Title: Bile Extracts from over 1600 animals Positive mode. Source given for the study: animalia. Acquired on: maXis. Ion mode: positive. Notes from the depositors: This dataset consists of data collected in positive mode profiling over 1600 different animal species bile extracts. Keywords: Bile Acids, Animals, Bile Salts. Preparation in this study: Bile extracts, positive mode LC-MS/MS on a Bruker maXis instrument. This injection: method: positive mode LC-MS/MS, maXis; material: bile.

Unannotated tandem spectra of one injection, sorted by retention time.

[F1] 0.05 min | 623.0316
Mass	RelativeIntensity
125.995	3
269.938	4
287.948	5
289.944	7
291.938	4
309.952	4
311.946	4
329.956	4
331.954	10
333.946	4
351.960	8
353.954	5
373.963	4
393.968	17
395.966	4
413.975	13
415.973	12
455.986	18
457.979	6
475.991	20
477.990	37
478.984	6
540.006	98
541.010	10
558.016	30
559.022	4
623.032	100

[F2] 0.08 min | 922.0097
Mass	RelativeIntensity
301.037	6
301.067	6
301.108	8
301.141	56
302.150	5
577.911	4
643.948	5
643.990	5
644.027	8
922.015	100

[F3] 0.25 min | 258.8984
Mass	RelativeIntensity
98.985	8
104.110	41
111.056	3
112.028	3
114.073	4
123.052	4
124.975	8
125.003	100
140.070	10
141.072	4
141.109	3
146.099	6
162.079	3
169.054	3
169.096	3
183.081	5
184.036	9
184.073	61
185.072	4
185.994	3
198.085	3
198.978	8
200.057	4
215.104	3
241.112	4

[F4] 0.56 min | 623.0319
Mass	RelativeIntensity
204.978	5
245.938	4
287.951	5
289.942	9
290.925	5
311.949	5
329.959	6
331.954	14
333.949	5
349.973	4
351.963	10
353.955	7
373.963	6
391.970	4
393.969	25
395.961	5
413.975	15
415.971	17
455.986	19
457.987	7
475.997	26
477.992	44
478.995	6
540.005	96
541.007	13
558.018	33
559.026	4
623.034	100

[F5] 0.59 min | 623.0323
Mass	RelativeIntensity
125.992	5
204.975	4
245.937	4
269.934	4
289.944	8
291.937	4
311.950	6
329.959	5
331.954	16
333.946	4
349.959	4
351.963	8
352.945	5
353.954	6
393.971	27
395.961	7
413.978	16
414.964	4
415.974	16
455.989	18
457.986	10
475.995	23
477.988	38
478.986	8
540.006	100
541.005	15
558.018	34
623.030	91

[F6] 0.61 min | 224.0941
Mass	RelativeIntensity
95.070	6
97.031	14
98.988	12
103.059	22
105.075	31
107.050	7
110.054	8
110.075	29
115.055	7
117.060	14
124.999	27
126.095	6
130.068	11
132.047	11
132.084	100
133.046	6
133.080	11
134.062	6
135.096	7
156.071	8
160.077	6
161.053	7
178.038	6
178.077	38
179.061	7
184.074	17
206.098	7
222.075	10

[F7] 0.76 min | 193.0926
Mass	RelativeIntensity
108.054	15
110.077	100
111.064	6
112.041	8
112.088	5
122.077	7
126.049	9
134.072	10
135.048	33
138.107	6
142.089	5
143.051	5
146.031	6
146.069	6
148.079	9
150.040	6
152.086	13
156.078	46
157.085	8
161.074	6
164.080	11
165.078	6
170.094	6
176.077	6
178.093	6
191.080	9
191.102	6

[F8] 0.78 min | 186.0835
Mass	RelativeIntensity
95.065	10
96.052	4
97.060	5
102.059	4
108.048	5
110.053	7
110.074	100
111.078	10
112.044	8
115.082	4
118.069	5
122.074	10
124.051	5
139.046	11
146.070	5
152.078	6
156.079	33
157.079	4
164.065	5
167.083	4
168.120	4
173.026	4

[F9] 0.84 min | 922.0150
Mass	RelativeIntensity
104.110	6
156.081	8
210.104	5
224.078	6
227.108	8
301.141	5
302.135	6
389.147	8
922.015	100

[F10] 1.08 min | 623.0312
Mass	RelativeIntensity
245.938	4
287.943	4
289.943	7
290.927	6
291.938	4
292.926	4
311.949	5
329.957	5
331.952	13
333.952	5
351.959	8
352.946	5
353.959	6
373.965	5
393.971	20
395.964	7
413.975	16
415.971	15
455.989	21
457.981	7
475.991	22
477.987	41
478.989	6
540.006	100
541.012	11
558.018	34
559.016	4
623.033	88

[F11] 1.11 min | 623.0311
Mass	RelativeIntensity
125.995	4
245.939	4
269.939	4
287.948	5
289.944	9
290.927	5
291.938	4
292.923	4
329.959	5
331.955	12
333.953	5
351.958	12
353.955	5
373.966	5
393.971	25
395.962	4
413.978	16
415.971	16
455.987	19
457.981	6
475.995	23
477.988	39
478.990	6
540.005	100
541.009	11
558.017	36
559.019	5
623.031	93

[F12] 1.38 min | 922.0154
Mass	RelativeIntensity
301.101	7
301.136	10
668.523	6
789.980	5
908.105	5
922.012	100

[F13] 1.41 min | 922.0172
Mass	RelativeIntensity
179.028	6
193.987	5
301.133	15
302.145	9
392.108	5
621.938	5
790.000	10
922.021	100

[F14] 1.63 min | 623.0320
Mass	RelativeIntensity
245.937	4
269.940	4
287.950	4
289.944	8
290.927	6
291.937	4
309.952	4
329.956	4
331.953	14
333.951	5
351.960	9
353.958	6
354.939	4
373.967	6
391.978	3
393.971	24
395.966	4
413.974	14
415.974	16
455.986	24
457.984	6
475.994	26
477.988	38
478.987	6
540.008	100
541.013	13
558.019	35
623.033	89

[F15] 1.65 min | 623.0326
Mass	RelativeIntensity
125.994	4
245.938	5
269.938	5
287.948	5
289.946	7
290.931	5
291.940	5
311.945	4
329.958	4
331.953	12
333.946	4
351.959	9
352.949	4
353.956	4
373.963	4
393.970	28
413.977	17
415.971	12
455.988	20
457.984	9
475.993	25
477.988	39
478.990	6
540.007	100
541.011	11
558.018	35
559.014	4
623.032	83

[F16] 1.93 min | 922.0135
Mass	RelativeIntensity
301.139	19
302.133	8
621.951	5
622.026	5
677.980	5
922.016	100

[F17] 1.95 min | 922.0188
Mass	RelativeIntensity
300.014	6
301.139	38
319.122	5
608.115	5
789.985	5
922.012	100

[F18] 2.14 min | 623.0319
Mass	RelativeIntensity
269.938	5
287.945	5
289.943	9
290.928	6
329.959	6
331.951	11
349.964	4
351.960	10
353.961	6
373.966	5
391.974	4
393.970	26
395.969	5
413.976	16
414.962	4
415.973	16
455.988	24
457.983	7
475.994	22
477.989	41
478.987	7
494.008	4
539.876	4
540.005	100
541.008	12
558.015	34
559.018	4
623.033	89

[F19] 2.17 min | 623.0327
Mass	RelativeIntensity
125.994	4
204.974	4
287.945	5
289.946	6
290.927	6
291.937	5
311.945	4
329.961	4
331.955	11
333.950	4
351.962	8
353.954	5
373.968	5
391.973	5
393.969	23
395.969	4
413.975	12
415.973	13
455.987	19
457.984	6
475.993	22
477.988	40
478.988	6
540.007	100
541.011	13
558.018	37
559.019	4
623.031	83

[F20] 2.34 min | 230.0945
Mass	RelativeIntensity
96.050	3
103.052	4
109.062	3
115.053	5
116.049	12
118.063	5
124.015	3
128.052	4
129.999	5
130.067	100
131.070	14
140.056	3
142.057	3
143.066	14
144.100	13
156.067	8
157.048	8
157.077	71
158.085	8
160.092	3
169.066	8
172.010	7
183.090	4
184.088	56
185.077	7
185.097	11

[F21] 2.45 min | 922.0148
Mass	RelativeIntensity
211.112	5
253.089	5
301.075	5
301.132	13
302.141	5
342.098	5
403.064	5
419.133	5
457.168	5
468.115	5
476.142	6
534.171	6
557.184	4
600.213	5
790.003	6
922.013	100

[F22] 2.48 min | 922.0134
Mass	RelativeIntensity
191.997	4
195.000	4
238.100	5
301.078	51
301.140	12
302.058	11
302.075	11
302.152	8
303.061	5
350.898	4
922.007	100

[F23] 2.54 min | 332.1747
Mass	RelativeIntensity
105.037	8
124.083	6
137.077	7
144.104	7
146.108	6
147.076	8
152.054	10
168.030	7
169.080	100
170.076	17
176.059	6
201.051	6
211.081	5
214.128	5
217.097	8
228.115	12
229.065	7
240.089	6
240.121	7
241.098	16
326.053	6

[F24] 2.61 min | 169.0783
Mass	RelativeIntensity
115.058	13
116.022	5
142.059	6
169.076	100

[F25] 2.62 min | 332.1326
Mass	RelativeIntensity
97.033	5
112.113	5
116.021	4
124.049	4
136.066	7
149.040	5
151.049	5
168.067	5
169.078	100
170.083	9
183.098	4
190.060	4
201.103	5
213.161	5
216.055	4
228.100	4
229.053	4
230.111	4
239.114	5
241.103	26
242.082	7
251.130	6
252.130	6
257.129	8
271.098	4
285.104	6
289.085	5
332.130	18

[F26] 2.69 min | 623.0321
Mass	RelativeIntensity
125.993	4
245.938	5
269.935	4
287.947	6
289.945	8
290.930	4
329.960	5
331.953	13
333.948	5
349.962	4
351.959	10
353.958	6
373.962	5
393.968	25
395.969	5
413.975	17
415.972	14
416.959	4
455.987	24
457.980	8
475.994	26
477.989	43
478.991	6
540.005	100
541.011	13
558.016	40
559.022	6
623.029	96

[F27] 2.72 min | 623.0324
Mass	RelativeIntensity
247.935	4
269.939	4
287.946	6
289.944	8
291.941	5
309.953	4
311.945	4
329.959	5
331.951	12
333.946	5
351.956	9
353.957	5
391.975	4
393.972	24
395.967	4
411.981	4
413.978	15
415.973	16
455.987	22
457.986	8
475.993	24
477.989	40
478.973	6
540.006	100
541.012	12
558.016	36
559.019	4
623.032	90

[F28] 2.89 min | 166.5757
Mass	RelativeIntensity
120.083	76
121.056	19
121.072	19
133.034	29
134.001	19
135.046	37
136.060	31
138.056	35
148.060	49
153.076	24
155.067	26
158.025	18
161.035	21
161.058	19
163.068	100

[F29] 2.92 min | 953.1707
Mass	RelativeIntensity
288.148	10
289.149	3
332.139	100
333.143	18
622.031	10

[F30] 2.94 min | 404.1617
Mass	RelativeIntensity
108.086	3
140.073	4
161.050	3
168.072	3
173.126	3
177.102	3
194.118	3
203.151	3
209.128	5
210.147	4
228.127	3
231.060	4
249.046	3
249.067	3
254.125	3
261.029	4
273.122	5
286.067	6
286.096	8
287.020	3
287.113	3
304.065	3
304.112	4
308.176	3
329.098	3
386.147	18
387.137	4
404.158	100

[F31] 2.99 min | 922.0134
Mass	RelativeIntensity
169.071	7
170.962	5
188.081	5
276.137	6
300.078	5
301.138	16
302.137	7
304.155	8
556.461	5
568.048	5
713.297	5
730.748	5
736.742	5
796.739	5
862.111	5
920.226	8
922.019	100

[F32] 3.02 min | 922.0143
Mass	RelativeIntensity
301.072	6
301.135	23
302.136	6
304.127	7
368.162	5
456.160	7
622.026	7
631.250	5
746.393	5
791.658	5
922.019	100

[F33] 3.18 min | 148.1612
Mass	RelativeIntensity
95.087	67
96.097	10
97.103	11
107.088	29
108.093	18
109.105	58
115.001	14
119.072	13
121.032	9
121.105	25
126.131	100
127.137	19
130.989	10
133.015	54
135.015	11
135.088	10
135.121	52
140.148	39

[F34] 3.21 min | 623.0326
Mass	RelativeIntensity
247.933	4
287.945	6
289.946	8
291.941	5
329.963	4
331.952	14
333.946	4
349.967	3
351.959	8
353.955	7
371.973	3
373.968	5
393.971	23
395.968	4
413.978	17
415.970	13
455.987	21
457.980	7
475.994	23
477.989	36
478.975	5
540.004	93
541.006	12
558.016	31
559.018	5
623.033	100

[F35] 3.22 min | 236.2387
Mass	RelativeIntensity
95.051	6
95.087	18
110.070	5
111.060	7
115.067	5
131.088	5
137.087	6
149.061	5
150.065	8
160.083	6
174.073	7
175.046	5
175.090	10
176.096	6
177.167	12
231.062	5
236.238	100

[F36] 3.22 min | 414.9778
Mass	RelativeIntensity
114.067	3
169.052	4
171.109	3
235.116	4
243.009	3
255.065	100
256.046	7
256.072	11
257.071	3
275.081	4
335.019	19
336.020	5

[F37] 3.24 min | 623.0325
Mass	RelativeIntensity
125.992	3
204.971	4
269.940	4
289.939	6
291.937	3
309.954	4
311.948	4
329.952	4
331.955	13
333.945	4
351.961	9
353.953	4
373.962	4
391.973	4
393.971	23
395.968	4
413.978	12
415.970	14
455.989	21
457.984	6
475.992	19
477.988	35
478.979	4
540.007	96
541.009	16
558.017	34
559.022	4
623.034	100

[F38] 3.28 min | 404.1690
Mass	RelativeIntensity
130.068	30
138.074	26
144.100	62
156.073	28
173.099	37
182.086	42
185.071	38
191.100	24
197.138	28
199.077	37
210.087	24
226.148	25
236.242	38
237.067	26
240.068	30
245.115	25
255.109	31
256.092	23
268.147	23
277.144	24
283.136	34
284.090	37
286.092	56
303.138	26
332.135	53
359.149	29
375.119	25
386.153	100

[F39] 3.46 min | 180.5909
Mass	RelativeIntensity
107.093	33
108.076	36
117.930	31
128.032	31
135.049	49
136.055	62
139.078	58
148.056	88
154.066	47
155.064	45
158.913	31
163.067	100
164.075	52

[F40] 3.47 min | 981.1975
Mass	RelativeIntensity
316.120	3
316.181	29
317.186	7
360.169	100
361.175	23
362.180	3

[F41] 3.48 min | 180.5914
Mass	RelativeIntensity
110.069	31
112.112	24
121.072	28
126.008	31
126.067	41
136.061	41
136.077	42
139.078	100
140.086	60
148.056	54
155.057	34
157.041	26
161.022	26
163.070	59
163.960	26
164.076	38

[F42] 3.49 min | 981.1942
Mass	RelativeIntensity
274.110	5
316.182	20
317.186	4
342.138	3
360.172	100
361.171	21
362.140	3
404.114	3
622.022	9

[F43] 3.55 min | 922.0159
Mass	RelativeIntensity
301.143	5
332.183	6
337.229	7
353.114	6
457.145	6
552.208	5
590.245	5
592.263	5
627.345	7
658.901	6
919.428	6
920.125	6
920.426	5
922.013	100

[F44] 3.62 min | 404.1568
Mass	RelativeIntensity
98.087	7
105.073	7
115.092	7
155.092	7
156.067	9
175.080	9
175.125	7
203.060	6
204.072	17
210.087	7
217.114	6
229.075	15
231.097	6
245.112	74
257.104	45
258.109	6
260.122	11
285.130	14
286.103	19
300.149	71
301.126	6
301.154	12
360.173	58
361.180	15
370.141	6
386.150	14
388.158	6
404.158	100

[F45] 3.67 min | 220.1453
Mass	RelativeIntensity
96.062	10
98.069	6
103.059	20
115.056	17
117.075	22
132.062	8
132.085	12
133.082	7
144.069	28
147.087	10
159.094	58
160.094	14
165.002	5
179.080	5
188.073	8
188.120	100
189.124	16

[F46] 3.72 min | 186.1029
Mass	RelativeIntensity
103.052	5
116.059	2
117.066	3
118.069	4
128.021	3
128.054	4
129.058	3
130.067	10
131.067	2
132.073	3
143.064	6
144.073	15
145.074	5
146.065	8
155.061	7
156.067	2
157.078	7
159.094	19
170.071	23
171.081	64
172.085	8
184.059	3
184.088	21
186.102	100

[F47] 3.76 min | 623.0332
Mass	RelativeIntensity
269.933	3
287.948	5
289.943	6
290.927	4
291.938	5
329.956	4
331.952	9
333.947	4
351.959	8
353.955	4
373.965	5
393.971	19
395.966	4
413.974	14
415.972	13
455.985	19
457.982	5
475.992	21
477.988	38
478.977	4
540.006	88
541.012	10
558.017	28
559.014	4
623.033	100

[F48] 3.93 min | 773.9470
Mass	RelativeIntensity
319.241	4
337.251	22
338.254	6
462.266	91
463.269	28
464.268	8
480.276	100
481.280	30
482.277	9
498.286	30
499.289	10
516.297	10
517.301	3

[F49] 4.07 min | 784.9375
Mass	RelativeIntensity
126.023	4
227.137	3
319.244	6
337.252	25
338.256	8
413.263	4
462.266	100
463.268	28
464.268	11
480.152	3
480.275	99
481.281	32
482.276	10
498.284	33
499.287	10
500.286	5
502.256	3
516.299	18
517.303	7
520.270	22
521.278	5
538.279	75
539.284	24
540.286	6

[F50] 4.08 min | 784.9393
Mass	RelativeIntensity
319.243	4
337.253	27
338.255	8
413.266	4
462.266	94
463.270	26
464.260	9
480.276	100
481.276	31
482.280	8
498.288	36
499.290	12
500.286	3
502.259	4
516.301	15
517.306	6
520.268	16
521.271	5
538.278	69
539.282	21
540.287	6

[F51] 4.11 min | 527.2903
Mass	RelativeIntensity
126.026	23
145.104	6
148.006	80
159.120	8
161.138	6
199.149	6
208.064	12
209.134	16
213.163	8
225.168	6
227.145	25
227.178	6
319.242	20
337.251	62
338.258	21
377.240	7
395.251	8
413.264	41
414.267	12
462.264	100
463.266	30
464.262	12
480.276	40
484.253	67
485.253	17
502.252	24
520.266	78
521.275	25
